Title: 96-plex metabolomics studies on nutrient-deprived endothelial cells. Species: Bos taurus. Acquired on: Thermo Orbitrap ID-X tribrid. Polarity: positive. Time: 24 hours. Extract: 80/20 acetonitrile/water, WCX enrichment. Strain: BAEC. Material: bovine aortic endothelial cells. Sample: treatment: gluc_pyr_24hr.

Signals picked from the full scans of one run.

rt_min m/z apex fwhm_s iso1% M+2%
22.42 216.298 2.3e5 5 - -
22.42 217.244 2.1e5 8 - -
22.42 217.319 1.1e5 4 - -
22.44 227.292 5.4e5 5 - -
22.44 222.292 4.6e5 7 - -
22.44 226.286 2.9e5 6 - -
22.44 223.267 2.2e5 9 - -
22.44 230.311 2.1e5 5 - -
22.44 225.249 1.9e5 6 - -
22.44 218.247 9.2e5 5 7 34
22.44 217.241 4.3e5 8 - -
22.44 215.267 2.1e5 7 - -
22.44 216.273 1.6e5 7 - -
22.44 216.213 1.3e5 5 - -
22.44 216.286 1.1e5 14 - -
22.46 228.288 3.6e5 9 - -
22.46 226.281 3.1e5 8 - -
22.46 225.275 2.0e5 10 - -
22.46 229.273 1.8e5 7 - -
22.46 224.271 1.3e5 6 - -
22.46 225.317 1.2e5 8 - -
22.46 214.261 5.7e5 4 16 32
22.46 215.285 1.9e5 4 - -
22.47 221.335 1.1e6 3 - -
22.47 218.219 1.7e5 9 - -
22.47 216.200 1.6e5 5 - -
22.49 228.299 3.2e5 4 - -
22.51 227.256 2.6e5 6 - -
22.51 227.210 1.5e5 4 - -
22.51 219.243 3.9e5 6 - -
22.51 222.261 3.0e5 3 - -
22.54 227.295 1.1e5 7 19 13
22.58 228.263 2.1e5 4 11 6
22.58 226.250 1.2e5 5 - -
22.59 229.268 1.6e5 5 8 -
22.61 227.256 8.1e5 5 12 -
22.61 228.262 2.6e5 5 - -
22.61 227.210 2.1e5 5 12 39
22.61 226.251 1.3e5 4 - -
22.61 220.226 1.2e5 4 - -
22.63 229.268 1.4e5 3 - -
22.66 214.277 1.8e5 6 - -
22.72 222.253 4.7e5 2 - -
22.75 217.226 1.6e5 4 - -
22.79 227.210 1.6e5 11 4 -
22.79 230.240 1.3e5 4 - -
22.79 221.247 1.2e5 8 - -
22.80 222.254 7.3e5 8 - -
22.80 230.205 2.0e5 9 - -
22.80 222.195 1.5e5 3 - -
22.80 221.189 1.4e5 5 - -
22.80 217.226 2.6e5 4 - -
22.80 220.242 1.2e5 5 - -
22.82 230.238 1.8e5 5 - -
22.82 223.220 1.1e5 5 - -
22.84 221.251 2.8e5 9 - -
22.84 218.278 2.2e5 7 17 -
22.84 216.269 1.8e5 6 - -
22.86 224.270 1.5e5 7 19 27
22.86 223.263 1.4e5 2 - -
22.86 218.232 7.5e5 4 - -
22.86 217.226 6.4e5 5 - -
22.86 219.238 5.7e5 5 - -
22.86 219.236 5.5e5 5 - -
22.86 218.229 4.4e5 5 - -
22.86 220.242 3.3e5 4 7 23
22.86 222.257 3.1e5 4 13 -
22.86 220.247 3.1e5 5 - -
22.86 221.252 1.8e5 3 - -
22.86 216.223 1.2e5 4 - -
22.86 221.248 1.2e5 4 - -
22.87 220.245 4.3e5 3 - -
22.87 223.266 1.3e5 11 - -
22.87 214.210 1.8e5 11 25 24
22.89 218.234 2.8e5 7 - -
22.89 220.248 1.2e5 3 - -
22.91 215.214 1.4e5 9 - -
22.92 230.295 1.4e5 5 - -
22.92 229.286 1.2e5 5 - -
22.93 215.180 1.5e5 4 16 18
22.94 224.252 1.7e5 6 18 25
22.94 220.291 5.0e5 6 5 -
22.99 225.227 2.5e5 5 11 6
23.03 217.226 1.3e5 3 - -
23.03 219.238 1.3e5 8 - -
23.06 222.227 2.1e5 6 14 41
23.06 221.205 1.8e5 7 27 -
23.06 220.212 1.3e5 3 7 63
23.08 222.229 1.9e5 3 16 61
23.08 221.224 1.4e5 3 - -
25.78 195.213 3.6e5 6 - -
25.90 194.206 1.3e5 7 - -
25.92 195.210 4.5e5 10 - -
25.98 194.206 1.3e5 3 - -
25.99 195.212 4.1e5 11 - -
26.02 195.211 4.5e5 15 - -
26.02 195.216 1.9e5 26 - -
26.02 194.207 1.2e5 5 - -
26.13 183.216 2.1e5 6 - -
26.13 184.228 1.2e5 13 19 -
26.57 186.230 2.0e5 6 - -
26.57 187.256 1.2e5 13 - -
26.60 186.230 1.1e5 3 - -
26.62 187.233 1.3e5 10 - -
26.65 186.250 1.3e5 5 - -
26.68 186.230 2.2e5 6 - -
26.68 187.256 1.4e5 3 - -
26.68 185.217 1.2e5 5 21 -
26.69 187.233 1.2e5 13 - -
26.78 186.250 1.9e5 9 - -
26.78 185.217 1.9e5 5 - -
26.82 187.257 2.2e5 8 6 -
26.83 195.216 2.4e5 11 - -
26.98 195.216 2.2e5 9 - -
27.03 185.217 3.3e5 11 16 -
27.03 187.257 2.4e5 11 8 -
27.08 195.216 2.1e5 7 - -
27.08 194.218 1.6e5 4 - -
27.09 194.219 1.6e5 2 - -
27.11 195.224 3.8e5 7 - -
27.11 193.211 1.5e5 5 - -
27.17 195.225 4.3e5 11 - -
27.17 194.218 2.3e5 9 - -
27.18 187.185 3.9e5 3 24 -
27.18 190.202 3.3e5 5 35 -
27.18 187.686 2.2e5 4 22 -
27.18 187.183 1.7e5 4 - -
27.18 191.712 1.7e5 10 - -
27.19 191.217 6.1e5 11 22 29
27.19 188.694 5.7e5 13 15 -
27.19 191.227 3.4e5 5 - -
27.19 189.195 3.0e5 16 28 -
27.19 186.682 2.8e5 8 - -
27.19 190.714 2.6e5 5 - -
27.19 186.179 2.2e5 4 33 -
27.19 184.678 2.1e5 17 - -
27.19 184.676 1.4e5 17 - -
27.19 184.675 1.2e5 3 - -
27.19 192.723 1.1e5 5 - -
27.19 185.675 1.1e5 3 - -
27.21 186.686 8.0e5 31 - -
27.22 191.227 4.6e5 5 - -
27.22 188.693 3.2e5 7 - -
27.22 191.232 2.2e5 5 - -
27.23 188.197 9.6e5 20 - -
27.23 190.704 2.8e5 16 - -
27.23 192.222 2.0e5 4 - -
27.25 191.726 5.7e5 6 24 -
27.25 191.723 5.6e5 13 40 -
27.25 192.227 4.0e5 10 35 -
27.25 192.233 2.5e5 5 - -
27.25 192.223 2.3e5 15 - -
27.25 192.727 1.4e5 9 - -
27.25 192.738 1.3e5 9 - -
27.26 190.715 9.8e5 16 - -
27.26 186.690 9.8e5 9 - -
27.26 189.202 9.7e5 14 - -
27.26 188.192 9.5e5 11 19 -
27.26 188.700 9.4e5 9 - -
27.26 187.191 7.2e5 9 - -
27.26 191.720 7.1e5 6 31 -
27.26 185.183 7.1e5 14 - -
27.26 186.684 6.1e5 10 - -
27.26 185.681 6.0e5 8 - -
27.26 187.187 5.7e5 10 - -
27.26 187.186 5.6e5 6 - -
27.26 191.723 5.6e5 18 40 -
27.26 186.182 5.3e5 13 - -
27.26 187.185 4.8e5 8 - -
27.26 185.182 4.7e5 10 - -
27.26 189.699 4.3e5 11 - -
27.26 185.177 4.1e5 9 - -
27.26 186.180 3.8e5 14 - -
27.26 185.179 3.4e5 5 - -
27.26 191.209 2.9e5 11 - -
27.26 191.716 2.7e5 5 - -
27.26 185.198 2.5e5 5 - -
27.26 186.680 1.7e5 7 - -
27.27 186.188 9.4e5 16 - -
27.27 190.211 9.0e5 11 - -
27.27 185.686 8.7e5 14 - -
27.27 188.696 8.2e5 16 - -
27.27 191.228 8.0e5 5 - -
27.27 187.192 7.9e5 13 - -
27.27 191.218 7.4e5 9 40 -
27.27 186.186 7.4e5 13 - -
27.27 189.199 7.3e5 13 - -
27.27 191.227 7.1e5 4 - -
27.27 186.684 6.7e5 11 - -
27.27 189.198 6.7e5 10 - -
27.27 187.689 6.4e5 14 - -
27.27 190.712 6.3e5 13 - -
27.27 190.204 6.0e5 10 - -
27.27 189.705 5.7e5 9 - -
27.27 191.722 5.3e5 10 - -
27.27 189.700 4.6e5 10 - -
27.27 186.683 4.5e5 8 - -
27.27 188.189 4.0e5 4 - -
27.27 185.680 4.0e5 14 - -
27.27 191.713 3.4e5 5 - -
